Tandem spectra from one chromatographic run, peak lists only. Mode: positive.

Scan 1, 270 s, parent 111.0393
97.0298, int 100 | 88.0221, int 34 | 79.0224, int 30 | 99.0125, int 23 | 102.0360, int 22 | 101.0524, int 12 | 109.0711, int 9 | 108.0190, int 8 | 98.9353, int 8 | 91.0188, int 7

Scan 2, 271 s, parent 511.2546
511.2533, int 100 | 192.0782, int 42 | 141.0947, int 39 | 265.1051, int 39 | 148.0814, int 37 | 459.2723, int 36 | 267.1181, int 35 | 429.0938, int 35 | 477.3659, int 34 | 503.0239, int 34 |
161.1373, int 34 | 123.0896, int 33 | 233.0964, int 32 | 436.1935, int 32 | 295.1944, int 31 | 300.0429, int 31 | 477.3034, int 31 | 479.2964, int 30 | 245.1461, int 30 | 277.1238, int 30 |
417.3323, int 30 | 493.3510, int 30 | 211.0795, int 29 | 507.4855, int 29 | 133.0633, int 29 | 203.0614, int 29 | 243.0091, int 29 | 295.1594, int 29 | 493.2627, int 29 | 495.2914, int 29 |
165.0648, int 28 | 473.2703, int 28 | 483.2257, int 27 | 199.1513, int 27 | 249.1461, int 26 | 306.1758, int 26

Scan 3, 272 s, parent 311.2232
293.2053, int 100 | 99.0856, int 79 | 311.2244, int 78 | 139.1133, int 66 | 309.1465, int 66 | 225.1137, int 62 | 247.1731, int 59 | 119.0799, int 58 | 193.1182, int 57 | 213.1117, int 57 |
133.0999, int 55 | 265.1373, int 53 | 137.0972, int 52 | 300.1219, int 52 | 294.1424, int 50 | 173.0930, int 48 | 121.0972, int 46 | 295.1832, int 46 | 228.2234, int 45 | 295.0500, int 44 |
309.2059, int 43 | 149.0651, int 42 | 247.1981, int 42 | 135.1143, int 41 | 190.1172, int 39 | 249.1429, int 39 | 251.1110, int 39 | 309.2303, int 39 | 113.1001, int 38 | 193.0215, int 38 |
269.0816, int 38 | 305.1329, int 38 | 93.0671, int 37 | 285.0659, int 36 | 294.2037, int 34 | 218.1619, int 33

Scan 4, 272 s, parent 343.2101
343.2111, int 100 | 193.1237, int 59 | 166.0931, int 38 | 293.1613, int 37 | 105.0805, int 36 | 163.0788, int 36 | 280.1167, int 36 | 291.2074, int 35 | 306.1895, int 35 | 135.1119, int 34 |
267.1870, int 32 | 181.1246, int 30 | 284.0766, int 30 | 289.2025, int 30 | 293.2050, int 30 | 97.1048, int 29 | 111.0461, int 29 | 281.1791, int 29 | 267.1578, int 28 | 139.1110, int 27 |
309.2245, int 27 | 95.0879, int 26 | 143.1065, int 25 | 243.0989, int 24 | 301.0525, int 24 | 244.0824, int 22 | 107.0871, int 19 | 308.1930, int 18 | 283.9091, int 17 | 191.1453, int 16 |
325.1953, int 14 | 105.1376, int 12 | 273.1962, int 7

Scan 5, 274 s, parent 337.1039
335.1821, int 100 | 337.1032, int 89 | 130.0693, int 66 | 151.1133, int 65 | 183.1066, int 56 | 125.0936, int 54 | 268.0651, int 49 | 321.0201, int 49 | 179.1023, int 48 | 173.1297, int 43 |
222.9505, int 39 | 181.0872, int 38 | 321.1733, int 38 | 211.1025, int 37 | 143.0827, int 35 | 167.1041, int 34 | 218.0445, int 34 | 287.1710, int 33 | 245.1551, int 32 | 111.0775, int 31 |
259.0963, int 31 | 175.0813, int 31 | 319.2359, int 30 | 275.1680, int 29 | 319.1067, int 29 | 107.0500, int 28 | 303.1741, int 27 | 303.0772, int 22 | 320.1907, int 20 | 149.0942, int 19 |
156.0751, int 19 | 193.2426, int 18

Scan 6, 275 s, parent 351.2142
351.2167, int 100 | 316.6575, int 35 | 289.0909, int 34 | 139.1110, int 33 | 349.2008, int 30 | 95.0917, int 28 | 199.1175, int 25 | 320.9417, int 25 | 329.1274, int 24 | 183.1018, int 24 |
297.2309, int 23 | 198.1173, int 23 | 204.9523, int 23 | 277.1898, int 23 | 136.8738, int 22 | 286.0435, int 22 | 304.9801, int 22 | 135.0842, int 21 | 162.0950, int 21 | 315.2158, int 20 |
265.1081, int 20 | 233.1631, int 18 | 220.8805, int 14 | 221.0400, int 13 | 279.0430, int 12 | 261.9520, int 11 | 257.0619, int 10 | 335.6512, int 9 | 309.0450, int 5 | 339.1274, int 3

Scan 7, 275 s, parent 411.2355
411.2365, int 100 | 125.0980, int 46 | 285.0977, int 41 | 235.1373, int 35 | 259.8264, int 35 | 357.2090, int 32 | 239.1292, int 31 | 251.0984, int 30 | 249.0832, int 28 | 351.2041, int 28 |
123.1159, int 26 | 101.0563, int 26 | 205.0889, int 25 | 245.1208, int 25 | 263.0664, int 25 | 223.1286, int 25 | 339.2299, int 25 | 217.0710, int 24 | 153.0918, int 24 | 213.0479, int 24 |
99.0440, int 23 | 123.0807, int 23 | 163.1217, int 23 | 231.0672, int 23 | 205.1203, int 23 | 279.1095, int 23 | 291.1191, int 23 | 293.2089, int 23 | 234.1476, int 22 | 313.1439, int 22 |
367.1703, int 22 | 375.2787, int 22 | 187.0720, int 22 | 85.0618, int 21 | 256.1671, int 21 | 250.8905, int 21

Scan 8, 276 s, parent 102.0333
88.0239, int 100 | 97.0274, int 98 | 99.5353, int 67 | 90.5244, int 59 | 79.0210, int 58 | 81.5223, int 55

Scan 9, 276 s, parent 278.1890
278.1920, int 100 | 233.1287, int 83 | 256.1512, int 66 | 156.0379, int 61 | 91.0586, int 60 | 141.0214, int 59 | 105.0683, int 58 | 249.1147, int 58 | 233.1570, int 57 | 204.0966, int 49 |
262.1419, int 45 | 218.1208, int 45 | 233.1813, int 36 | 154.0650, int 28 | 232.1473, int 24 | 256.0590, int 13 | 134.1800, int 7

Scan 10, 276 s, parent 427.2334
427.2345, int 100 | 83.0497, int 32 | 99.0401, int 32 | 203.8581, int 31 | 275.1251, int 29 | 298.9350, int 28 | 143.1113, int 27 | 155.1080, int 27 | 204.0455, int 27 | 227.1405, int 27 |
229.0861, int 26 | 101.0603, int 25 | 425.7277, int 25 | 96.0810, int 24 | 137.0576, int 24 | 207.0954, int 24 | 305.0844, int 24 | 389.2237, int 24 | 255.1023, int 24 | 357.0964, int 24 |
219.1349, int 23 | 335.2034, int 23 | 425.2807, int 23 | 156.8709, int 22 | 168.0846, int 22 | 381.1242, int 22 | 393.1870, int 22 | 398.1894, int 22 | 342.1801, int 22 | 411.2383, int 22 |
181.1139, int 21 | 359.6592, int 21 | 425.2133, int 20 | 393.2501, int 20 | 399.1817, int 20 | 153.0894, int 19

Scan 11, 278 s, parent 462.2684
227.1255, int 100 | 427.2363, int 80 | 215.1218, int 78 | 239.1323, int 73 | 281.0825, int 68 | 410.4890, int 67 | 415.1866, int 66 | 423.1638, int 60 | 276.1615, int 59 | 297.1367, int 59 |
145.1016, int 57 | 278.2135, int 57 | 401.1860, int 57 | 189.1250, int 56 | 235.0733, int 56 | 189.1032, int 54 | 257.1353, int 54 | 410.2273, int 53 | 445.2578, int 53 | 125.0941, int 51 |
245.1339, int 51 | 367.2084, int 51 | 204.1364, int 50 | 217.1384, int 50 | 329.1131, int 50 | 348.1671, int 49 | 171.1032, int 48 | 409.2695, int 48 | 132.1155, int 47 | 293.1715, int 47 |
317.1743, int 47 | 152.1145, int 46 | 211.0967, int 46 | 259.1554, int 46 | 286.0738, int 46 | 292.1512, int 46

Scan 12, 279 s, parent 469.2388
469.2428, int 100 | 161.0413, int 44 | 467.2211, int 41 | 293.2123, int 38 | 184.0768, int 36 | 467.2669, int 35 | 466.2426, int 35 | 107.0826, int 34 | 201.0719, int 34 | 278.0875, int 34 |
153.0932, int 32 | 349.1952, int 32 | 131.0824, int 32 | 281.1356, int 32 | 223.1405, int 31 | 227.1405, int 31 | 112.0076, int 31 | 209.1180, int 31 | 211.0947, int 31 | 402.9637, int 31 |
321.0663, int 30 | 343.1796, int 30 | 275.1976, int 30 | 406.3188, int 30 | 171.0954, int 29 | 423.2047, int 28 | 451.2131, int 28 | 452.3059, int 28 | 141.0899, int 28 | 369.2187, int 28 |
365.1883, int 27 | 450.2888, int 27 | 161.1322, int 27 | 409.2534, int 27 | 451.2680, int 27 | 251.1236, int 26

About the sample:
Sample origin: Homo sapiens
MS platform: maXis
Study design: Skin swabs from a single volunteer were collected at psoriasis lesions and at nearby healthy skin to compare skin metabolites. The design is a pilot observational comparison of lesional versus healthy skin, with blanks and empty swabs.
Material: skin swab
Extract: ethanol-water (1:1)
Method: C18 reverse phase, ESI positive, maXis
Clinical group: healthy
Project: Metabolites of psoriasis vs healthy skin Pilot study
